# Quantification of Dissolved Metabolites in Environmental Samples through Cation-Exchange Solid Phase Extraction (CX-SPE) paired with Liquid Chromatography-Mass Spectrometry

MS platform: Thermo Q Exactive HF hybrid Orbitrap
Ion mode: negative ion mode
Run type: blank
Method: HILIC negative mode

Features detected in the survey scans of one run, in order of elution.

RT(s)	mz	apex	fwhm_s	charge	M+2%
155	207.050	3.5e4	34	-	-
156	66.009	1.9e5	7	-	-
156	67.029	1.6e5	10	-	-
156	98.035	7.7e4	7	-	-
156	139.062	5.7e4	12	-	-
156	109.051	5.7e4	8	-	-
156	76.003	4.3e4	6	-	-
156	218.105	4.1e4	39	-	-
157	227.112	6.0e4	10	-	-
157	94.004	3.7e4	8	-	-
159	193.073	6.1e4	17	-	-
159	179.057	5.6e4	30	-	-
159	201.089	5.2e4	8	-	-
159	242.105	4.9e4	9	-	-
159	230.105	4.9e4	9	-	-
159	147.031	4.0e4	10	-	-
159	131.061	3.6e4	8	-	-
159	192.089	3.6e4	10	-	-
159	241.085	3.6e4	13	-	-
159	134.972	3.6e4	21	-	-
160	226.010	6.2e4	79	-	-
160	117.045	4.8e4	22	-	-
160	111.008	4.3e4	67	-	-
160	421.170	3.8e4	12	-	-
161	92.049	1.6e5	160	-	-
161	63.961	3.8e4	13	-	-
162	61.998	6.7e4	28	-	-
162	229.084	4.7e4	9	-	-
162	94.997	4.3e4	87	-	-
162	288.910	3.7e4	13	-	-
163	127.003	3.7e4	18	-	-
163	205.073	3.7e4	23	-	-
163	127.075	3.6e4	36	-	-
164	197.083	3.8e4	6	-	-
164	131.043	3.6e4	23	-	-
165	141.000	1.5e5	13	-	-
165	212.133	8.3e4	69	-	-
166	144.975	4.4e4	65	-	-
166	135.035	3.9e4	8	-	-
166	269.249	3.5e4	18	-	-
